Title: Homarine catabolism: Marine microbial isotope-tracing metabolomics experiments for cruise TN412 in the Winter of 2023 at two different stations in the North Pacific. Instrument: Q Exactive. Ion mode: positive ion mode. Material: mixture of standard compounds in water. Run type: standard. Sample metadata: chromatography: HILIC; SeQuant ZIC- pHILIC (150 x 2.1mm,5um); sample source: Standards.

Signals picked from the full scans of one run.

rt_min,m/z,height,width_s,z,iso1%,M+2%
3.93,136.062,1.4e7,31,1,6,-
3.93,502.090,4.0e5,26,-,-,-
3.93,547.148,3.7e5,28,-,-,-
3.99,95.086,5.4e6,550,-,-,-
3.99,91.055,7.1e5,5,-,-,-
4.07,98.072,2.6e6,4,-,-,-
4.07,73.077,2.2e6,4,-,-,-
4.07,112.087,1.5e6,4,-,-,-
4.07,101.071,1.1e6,4,-,-,-
4.07,97.076,7.5e5,4,-,-,-
4.07,124.087,6.4e5,72,-,-,-
4.07,110.072,6.2e5,4,-,-,-
4.07,122.071,4.9e5,4,-,-,-
4.07,102.067,3.7e5,4,-,-,-
4.07,125.082,3.5e5,4,-,-,-
4.07,84.056,3.5e5,4,-,-,-
4.07,136.087,3.5e5,4,-,-,-
4.07,151.098,3.1e5,6,-,-,-
4.07,85.077,3.1e5,4,-,-,-
4.07,94.046,2.7e5,44,-,-,-
4.07,99.056,2.7e5,32,-,-,-
4.07,117.066,2.5e5,5,-,-,-
4.07,125.071,2.5e5,5,-,-,-
4.21,83.061,1.5e6,170,-,-,-
4.27,118.065,9.1e5,9,-,-,-
4.33,88.076,3.5e5,59,-,-,-
4.42,124.087,3.3e5,6,-,-,-
4.44,118.065,8.0e5,5,-,-,-
4.48,114.092,4.3e5,38,-,-,-
4.50,265.004,5.0e5,254,-,-,-
4.51,98.072,2.5e6,4,-,-,-
4.51,73.077,1.7e6,4,-,-,-
4.51,101.071,1.1e6,4,-,-,-
4.51,112.087,1.0e6,4,-,-,-
4.51,97.077,5.4e5,4,-,-,-
4.51,87.056,4.0e5,4,-,-,-
4.51,102.067,3.9e5,6,-,-,-
4.51,88.076,3.8e5,17,-,-,-
4.51,110.072,3.7e5,4,-,-,-
4.51,103.087,3.2e5,4,-,-,-
4.51,137.082,3.0e5,4,-,-,-
4.51,75.056,2.9e5,29,-,-,-
4.51,89.072,2.9e5,4,-,-,-
4.51,99.056,2.8e5,104,-,-,-
4.51,117.066,2.7e5,4,-,-,-
4.51,125.082,2.6e5,15,-,-,-
4.51,122.071,2.6e5,4,-,-,-
4.51,85.077,2.6e5,4,-,-,-
4.51,128.082,2.4e5,6,-,-,-
4.61,96.089,3.7e5,35,-,-,-
4.62,91.055,2.5e5,196,-,-,-
4.68,118.065,8.8e5,19,-,-,-
4.81,137.046,2.0e6,18,1,6,-
4.81,118.065,9.0e5,15,-,-,-
4.81,272.970,3.5e5,340,-,-,-
4.88,124.087,4.6e5,53,-,-,-
4.88,112.087,2.9e5,4,-,-,-
4.88,122.071,2.4e5,4,-,-,-
4.93,88.076,4.1e5,69,-,-,-
4.96,101.071,2.7e5,4,-,-,-
4.97,104.071,9.8e5,75,-,-,-
5.00,114.092,4.4e5,74,-,-,-
5.07,112.087,2.7e5,7,-,-,-
5.10,118.065,8.9e5,8,-,-,-
5.14,101.071,2.4e5,4,-,-,-
5.17,232.154,4.3e7,52,1,12,1
5.19,85.029,2.7e5,60,-,-,-
5.29,172.884,2.8e5,10,-,-,-
5.31,118.065,9.6e5,42,-,-,-
5.31,431.100,4.6e5,22,-,-,-
5.31,113.110,2.6e5,252,-,-,-
5.32,137.059,1.8e6,20,1,7,-
5.34,136.062,1.0e8,20,1,6,-
5.34,521.097,7.9e5,14,1,19,-
5.36,386.042,1.4e6,21,1,10,-
5.37,119.035,6.4e5,20,-,-,-
5.48,92.037,9.1e5,118,-,-,-
5.57,96.089,4.3e5,86,-,-,-
5.62,136.994,5.4e5,7,-,-,-
5.64,85.077,3.1e5,6,-,-,-
5.67,98.072,6.6e5,6,-,-,-
5.67,124.087,4.6e5,38,-,-,-
5.67,122.071,4.0e5,3,-,-,-
5.67,97.077,3.5e5,4,-,-,-
5.67,110.072,3.0e5,4,-,-,-
5.67,137.082,2.4e5,5,-,-,-
5.70,115.064,7.7e5,21,1,7,-
5.71,227.125,3.1e6,16,1,10,-
5.71,136.048,1.2e6,24,1,6,-
5.73,114.066,7.1e7,19,1,5,-
5.73,249.107,2.8e5,17,-,-,-
5.76,364.047,6.4e5,22,1,8,-
5.89,136.994,1.0e6,25,-,-,-
5.99,118.065,9.2e5,6,-,-,-
6.02,338.342,8.1e5,353,1,27,-
6.02,268.014,4.6e5,207,-,-,-
6.03,149.023,2.5e5,312,-,-,-
6.06,250.988,6.2e6,982,-,-,-
6.06,276.196,7.5e5,555,-,-,-
6.06,114.092,4.1e5,11,-,-,-
